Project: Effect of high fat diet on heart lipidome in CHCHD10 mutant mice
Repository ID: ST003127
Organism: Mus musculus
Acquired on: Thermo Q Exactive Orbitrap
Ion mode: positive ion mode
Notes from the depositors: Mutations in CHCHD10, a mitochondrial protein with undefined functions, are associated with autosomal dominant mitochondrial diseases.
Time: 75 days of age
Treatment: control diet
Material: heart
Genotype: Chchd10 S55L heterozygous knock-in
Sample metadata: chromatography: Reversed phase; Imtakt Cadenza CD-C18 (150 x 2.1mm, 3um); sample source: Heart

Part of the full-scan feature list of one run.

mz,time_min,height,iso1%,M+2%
651.6500,22.02,8.0e5,-,-
1054.8052,22.02,6.9e5,-,-
856.7145,22.02,6.7e5,57,-
637.6342,22.02,5.4e5,-,-
310.3103,22.02,3.6e5,-,-
872.7446,22.04,7.4e5,-,-
1033.7439,22.06,1.1e6,52,21
845.7220,22.06,3.9e5,59,-
692.6547,22.06,3.7e5,-,-
1059.7587,22.06,3.6e5,76,-
833.7070,22.06,3.3e5,-,-
804.6832,22.08,2.5e6,54,49
1028.7888,22.08,2.2e6,70,33
885.7132,22.08,1.4e6,60,-
680.5835,22.08,9.2e5,53,-
706.5977,22.08,6.8e5,53,-
1055.8081,22.08,5.4e5,-,-
898.7597,22.08,5.0e5,-,-
1142.8209,22.08,3.3e5,76,-
933.2692,22.08,3.1e5,-,-
367.3204,22.10,4.0e6,24,-
687.5322,22.10,2.0e6,38,14
871.7376,22.10,1.4e6,-,-
774.3561,22.10,9.0e5,37,-
523.4719,22.10,5.0e5,-,-
758.3826,22.10,4.0e5,-,-
756.5362,22.10,3.7e5,-,-
708.6498,22.10,3.4e5,-,-
917.7168,22.10,3.3e5,-,-
579.5346,22.12,4.9e6,47,-
619.5272,22.12,4.9e6,39,7
649.5758,22.12,1.6e6,46,-
994.8206,22.12,9.9e5,75,-
635.5006,22.12,6.3e5,54,-
911.7296,22.14,4.8e6,59,21
661.5164,22.14,4.1e6,40,13
313.2733,22.14,3.3e6,19,-
623.5610,22.14,3.2e6,44,11
937.7453,22.14,3.1e6,59,29
753.4277,22.14,1.9e6,36,-
927.7011,22.14,7.5e5,69,-
730.5191,22.14,7.4e5,46,-
813.6829,22.14,7.2e5,-,-
682.6343,22.14,5.0e5,57,-
597.5444,22.14,4.3e5,-,-
972.7829,22.14,3.8e5,56,-
1056.8067,22.14,3.4e5,-,-
581.5505,22.16,4.8e6,41,12
563.5395,22.16,3.9e6,42,9
598.5769,22.16,9.8e5,31,-
674.6067,22.16,6.5e5,39,27
953.7212,22.16,4.3e5,-,-
817.6511,22.16,3.2e5,-,-
679.5638,22.16,3.0e5,-,-
686.5844,22.18,1.4e6,51,-
589.5550,22.18,1.3e6,52,-
651.6375,22.18,9.4e5,-,-
657.5797,22.18,8.5e5,54,-
706.6808,22.18,7.7e5,33,-
537.5220,22.18,7.4e5,-,-
555.5345,22.18,6.1e5,-,-
624.5927,22.18,5.7e5,-,-
612.6073,22.18,5.4e5,61,-
692.6184,22.20,4.0e6,44,12
749.7486,22.20,2.0e6,54,15
654.6385,22.20,9.3e5,49,-
692.6647,22.20,9.2e5,40,-
697.5727,22.20,7.2e5,42,-
850.7112,22.20,5.0e5,78,-
684.6500,22.20,3.9e5,-,-
698.6064,22.20,3.4e5,-,-
890.7433,22.20,3.3e5,60,-
722.7205,22.20,3.1e5,-,-
846.6933,22.22,5.4e6,49,21
754.6547,22.22,1.9e6,54,-
735.7328,22.22,1.3e6,53,-
922.7242,22.22,7.9e5,57,-
786.6368,22.22,7.5e5,-,-
369.3513,22.22,6.5e5,-,-
894.6899,22.22,4.7e5,-,-
915.7645,22.22,4.1e5,81,-
954.7235,22.22,3.2e5,-,-
814.7135,22.22,3.1e5,-,-
780.6700,22.24,2.8e6,54,-
723.7329,22.24,2.4e6,53,15
709.7171,22.24,1.9e6,46,15
660.5687,22.24,1.4e6,52,-
666.6487,22.24,1.0e6,50,-
586.5914,22.24,7.9e5,46,-
807.6891,22.24,5.9e5,-,-
680.6650,22.24,5.8e5,40,-
826.7106,22.24,5.6e5,-,-
760.6193,22.24,5.1e5,-,-
695.6993,22.24,4.5e5,55,-
580.6025,22.26,1.8e6,42,-
881.7618,22.26,1.7e6,-,-
606.6899,22.26,3.6e5,-,-
1006.7818,22.26,3.5e5,68,-
867.7060,22.28,5.5e5,67,-
707.7375,22.28,3.6e5,66,-
693.7227,22.28,3.1e5,-,-
824.6548,22.32,3.9e6,66,22
843.7316,22.32,3.5e6,58,18
909.7148,22.32,2.5e6,47,-
883.6994,22.32,7.5e5,37,-
972.8256,22.32,3.3e5,-,-
771.7368,22.32,3.0e5,-,-
749.5477,22.34,1.5e6,-,-
935.7298,22.34,1.1e6,68,-
773.6255,22.34,6.3e5,53,-
980.2778,22.36,2.3e6,99,87
898.7211,22.36,7.4e5,64,-
771.6032,22.36,6.7e5,57,-
467.3731,22.36,6.4e5,-,-
765.5224,22.36,5.4e5,54,-
925.6877,22.36,3.9e5,71,-
1036.7677,22.36,3.9e5,-,-
571.4725,22.36,3.5e5,-,-
820.7014,22.38,1.7e6,61,-
718.6345,22.38,1.1e6,46,-
493.3884,22.38,8.4e5,38,-
495.4046,22.38,8.4e5,33,-
893.7217,22.38,8.1e5,69,-
946.8061,22.38,5.4e5,96,-
645.4881,22.38,4.9e5,-,-
920.7902,22.38,4.5e5,83,-
610.6120,22.38,4.3e5,-,-
973.8265,22.38,4.0e5,-,-
1040.8023,22.38,3.2e5,-,-
1035.7594,22.38,3.0e5,-,-
878.7434,22.39,5.3e6,80,-
812.6966,22.39,4.4e6,48,-
680.6184,22.39,1.3e6,51,-
792.5530,22.39,1.3e6,57,26
838.7116,22.39,1.0e6,75,-
631.4929,22.39,1.0e6,45,-
910.7515,22.39,9.2e5,-,-
626.5900,22.39,8.7e5,57,-
827.7111,22.39,8.2e5,52,-
948.8212,22.39,6.3e5,57,-
605.4774,22.39,6.1e5,-,-
1008.7982,22.39,4.9e5,-,-
837.7347,22.39,4.8e5,-,-
677.6618,22.39,3.3e5,-,-
988.8527,22.41,3.0e6,63,-
830.6623,22.41,3.0e6,56,17
577.5188,22.41,2.1e6,43,-
654.6028,22.41,2.0e6,37,-
974.8383,22.41,1.9e6,77,-
887.7306,22.41,1.6e6,-,-
621.4869,22.41,1.0e6,44,-
1000.8549,22.41,1.0e6,-,-
1014.7870,22.41,7.1e5,72,-
952.8140,22.41,6.6e5,57,-
954.8289,22.41,6.5e5,48,-
963.8403,22.41,6.4e5,40,-
619.5662,22.41,6.1e5,57,-
945.7881,22.41,4.9e5,-,-
925.7870,22.41,4.3e5,-,-
646.6123,22.41,4.1e5,-,-
954.7756,22.41,3.8e5,-,-
852.7635,22.41,3.8e5,73,-
811.7208,22.41,3.6e5,-,-
994.8434,22.41,3.5e5,-,-
385.2733,22.41,3.4e5,-,-
695.0105,22.41,3.2e5,-,-
838.6711,22.41,3.0e5,-,-
853.7273,22.43,2.5e6,55,-
1056.8206,22.43,2.3e6,81,-
644.6338,22.43,1.9e6,-,-
1030.8014,22.43,1.9e6,67,37
1014.8687,22.43,1.8e6,61,-
1001.8564,22.43,1.1e6,65,-
956.7888,22.43,8.8e5,91,-
1004.7884,22.43,7.6e5,56,-
633.5813,22.43,6.7e5,45,-
878.7791,22.43,4.1e5,77,-
624.6280,22.45,5.8e6,43,9
819.6248,22.45,4.0e6,69,19
841.6804,22.45,2.9e6,61,-
662.6436,22.45,2.9e6,44,-
835.5992,22.45,2.4e6,78,26
666.6378,22.45,4.6e5,-,-
901.7776,22.45,4.2e5,-,-
392.2872,22.45,3.8e5,-,-
736.0613,22.45,3.6e5,-,-
613.5706,22.47,3.9e6,61,26
889.7693,22.47,2.3e6,-,-
784.7012,22.47,1.7e6,47,-
1170.8512,22.47,9.8e5,76,-
856.7174,22.47,6.8e5,71,-
840.7245,22.47,5.1e5,64,-
916.7069,22.47,4.3e5,-,-
677.0010,22.47,4.2e5,-,-
585.4871,22.47,3.4e5,-,-
537.5360,22.47,3.3e5,-,-
668.6540,22.49,3.5e6,55,-
737.7482,22.49,3.1e6,52,-
531.4076,22.49,2.9e6,-,-
723.7322,22.49,2.4e6,60,17
796.6337,22.49,1.5e6,-,-
658.6104,22.49,1.1e6,-,-
600.6056,22.49,1.1e6,35,-
694.6817,22.49,1.0e6,39,-
627.5327,22.49,8.5e5,-,-
726.6373,22.49,5.8e5,-,-
698.6644,22.49,5.6e5,-,-
769.5566,22.49,4.7e5,-,-
788.8941,22.49,3.7e5,-,-
915.7841,22.51,1.7e6,-,-
1058.8152,22.51,1.6e6,63,18
680.6647,22.51,1.4e6,39,-
673.5181,22.51,1.2e6,55,-
709.7175,22.51,1.0e6,60,-
645.6356,22.51,7.9e5,-,-
810.7165,22.51,7.1e5,-,-
594.6201,22.51,6.2e5,49,-
264.2681,22.51,4.2e5,-,-
282.2787,22.51,4.1e5,-,-
972.8554,22.51,3.9e5,-,-
945.8302,22.51,3.8e5,-,-
429.3720,22.51,3.0e5,-,-
647.4605,22.53,3.2e6,44,12
547.4719,22.53,2.0e6,48,-
683.5994,22.53,1.6e6,41,-
700.6238,22.53,1.5e6,38,-
656.5816,22.53,1.2e6,-,-
1018.9004,22.53,8.4e5,-,-
873.7532,22.53,7.9e5,69,-
1075.8415,22.53,7.0e5,-,-
844.7082,22.53,6.2e5,-,-
1004.8852,22.53,4.7e5,68,-
661.9514,22.53,3.9e5,-,-
918.7755,22.53,3.6e5,-,-
992.8822,22.53,3.3e5,-,-
908.7895,22.55,5.4e6,52,24
682.5981,22.55,2.1e6,-,-
708.6122,22.55,2.0e6,59,23
799.6451,22.55,1.8e6,36,-
960.8204,22.55,1.8e6,78,-
899.7694,22.55,1.3e6,58,-
832.7052,22.55,1.1e6,52,-
734.6296,22.55,1.0e6,64,-
367.3354,22.55,4.0e5,-,-
869.7219,22.57,3.7e6,-,-
1006.7816,22.57,1.0e6,70,-
858.7193,22.57,7.8e5,66,-
676.6227,22.57,4.3e5,-,-
1055.2956,22.59,1.0e6,82,59
1054.2953,22.59,8.9e5,-,-
1187.7514,22.59,5.0e5,107,-
720.6870,22.59,4.9e5,42,-
337.2733,22.61,3.0e6,23,-
617.5127,22.61,2.4e6,54,-
851.4807,22.61,1.1e6,43,-
872.7386,22.61,4.4e5,-,-
572.5246,22.61,3.4e5,-,-
722.7503,22.61,3.3e5,-,-
694.6335,22.63,6.4e6,46,15
833.4715,22.63,2.7e6,53,-
860.7332,22.63,2.6e6,64,-
850.4983,22.63,1.9e6,-,-
808.7022,22.63,1.5e6,-,-
659.5948,22.63,1.2e6,49,-
754.6507,22.63,1.1e6,-,-
1169.7389,22.63,1.1e6,79,25
367.3204,22.63,4.0e5,-,-
395.3516,22.63,3.7e5,-,-
690.6747,22.63,3.3e5,-,-
576.5723,22.63,3.1e5,-,-
781.4582,22.65,3.8e6,36,12
843.7023,22.65,1.2e6,-,-
370.4041,22.65,9.3e5,-,-
1034.8135,22.65,9.0e5,63,-
936.7649,22.65,5.6e5,-,-
635.5442,22.67,9.4e5,-,-
900.7368,22.67,8.7e5,70,-
369.3360,22.67,7.6e5,-,-
784.6398,22.67,5.8e5,-,-
785.6472,22.67,5.6e5,-,-
759.6357,22.67,4.1e5,-,-
713.6830,22.67,3.9e5,-,-
982.7846,22.67,3.8e5,98,-
642.6027,22.69,4.6e6,46,15
607.5648,22.69,3.9e6,45,-
874.7232,22.69,3.2e6,54,24
870.7256,22.69,2.6e6,-,-
895.7378,22.69,2.3e6,69,-
633.5808,22.69,2.1e6,56,-
620.7063,22.69,1.8e6,61,-
341.3045,22.69,1.6e6,25,-
782.6851,22.69,1.4e6,47,-
816.7048,22.69,1.1e6,-,-
628.5272,22.69,1.0e6,-,-
676.6585,22.69,1.0e6,34,-
639.6489,22.69,6.4e5,-,-
1014.7876,22.69,5.7e5,65,-
658.6472,22.69,5.2e5,55,-
839.7525,22.69,5.0e5,-,-
651.5904,22.69,4.4e5,-,-
814.6351,22.69,3.8e5,-,-
523.4722,22.69,3.4e5,-,-
813.6176,22.69,3.2e5,-,-
859.4876,22.69,3.0e5,-,-
748.7896,22.69,3.0e5,-,-
912.7642,22.71,4.4e6,67,-
865.7670,22.71,2.3e6,-,-
383.3303,22.71,1.7e6,24,-
720.6503,22.71,1.5e6,51,-
970.8421,22.71,1.1e6,60,-
830.7311,22.71,9.2e5,-,-
682.6701,22.71,7.0e5,57,-
956.8309,22.71,6.3e5,80,-
643.5294,22.71,4.4e5,-,-
982.8440,22.71,3.7e5,74,-
1041.8068,22.71,3.3e5,-,-
686.6147,22.71,3.2e5,-,-
634.5406,22.72,1.8e6,-,-
587.5042,22.72,1.2e6,46,-
614.6228,22.72,9.8e5,50,-
591.5707,22.72,8.7e5,32,-
996.8582,22.72,7.6e5,78,-
712.6819,22.72,6.3e5,-,-
1010.8116,22.72,5.0e5,89,-
943.8126,22.72,5.0e5,-,-
702.6377,22.72,4.1e5,-,-
1042.8177,22.72,3.7e5,-,-
855.7426,22.74,5.6e6,61,-
1058.8358,22.74,2.3e6,60,33
651.5343,22.74,2.3e6,43,-
608.6329,22.74,2.2e6,42,14
751.7643,22.74,1.9e6,45,16
737.7478,22.74,1.6e6,71,-
694.6810,22.74,1.2e6,62,-
609.5809,22.74,1.0e6,36,-
338.3413,22.74,8.5e5,-,-
708.6972,22.74,7.8e5,57,-
565.5539,22.74,6.8e5,42,-
760.6431,22.74,6.7e5,55,-
723.7323,22.74,6.5e5,57,-
824.7303,22.74,5.9e5,32,-
583.5673,22.74,5.1e5,-,-
696.6139,22.74,4.5e5,-,-
742.6136,22.74,4.3e5,-,-
672.6264,22.74,3.7e5,-,-
310.3103,22.74,3.0e5,-,-
1032.8204,22.76,1.5e6,56,-
673.5176,22.76,5.7e5,61,-
698.6459,22.76,5.6e5,-,-
663.9486,22.76,4.8e5,-,-
991.8712,22.76,3.7e5,-,-
495.4041,22.76,3.6e5,-,-
675.5346,22.76,3.5e5,-,-
1016.8006,22.76,3.0e5,-,-
891.7832,22.78,5.9e6,-,-
917.7991,22.78,4.4e6,-,-
881.7581,22.78,3.6e6,63,-
907.7774,22.78,3.5e6,-,-
958.8019,22.78,1.8e6,52,-
822.7171,22.78,1.3e6,48,-
835.7195,22.78,1.1e6,-,-
1128.3157,22.78,8.4e5,107,107
1016.8834,22.78,7.6e5,69,-
548.4743,22.78,6.4e5,-,-
635.5953,22.78,5.5e5,57,-
819.5300,22.78,5.3e5,-,-
722.6274,22.78,5.2e5,58,-
617.5850,22.78,4.2e5,-,-
670.5974,22.78,4.2e5,-,-
732.6162,22.78,4.1e5,-,-
660.9519,22.78,3.8e5,-,-
831.7353,22.78,3.7e5,-,-
634.7220,22.78,3.7e5,-,-
613.5181,22.78,3.2e5,-,-
796.7014,22.80,3.5e6,51,16
872.7061,22.80,1.1e6,65,-
809.7060,22.80,9.6e5,-,-
661.6110,22.80,4.3e5,-,-
1002.8677,22.80,4.3e5,85,-
945.7448,22.80,3.3e5,-,-
841.7293,22.80,3.0e5,-,-
660.5569,22.82,3.1e5,-,-
699.5939,22.84,1.2e6,44,-
852.5167,22.84,6.6e5,-,-
1030.8158,22.84,5.0e5,-,-
619.5283,22.84,4.7e5,43,-
834.7173,22.86,1.8e6,-,-
601.5586,22.86,6.4e5,-,-
678.6389,22.86,6.4e5,47,-
942.8110,22.86,6.3e5,-,-
1171.7536,22.86,6.3e5,69,-
704.6913,22.86,5.2e5,48,-
944.7401,22.86,4.8e5,-,-
1028.8026,22.86,4.2e5,94,-
937.7684,22.86,4.0e5,-,-
901.7810,22.86,3.8e5,-,-
614.4818,22.86,3.1e5,-,-
828.6496,22.88,2.8e6,65,20
845.7219,22.88,2.3e6,-,-
682.6342,22.88,8.0e5,59,-
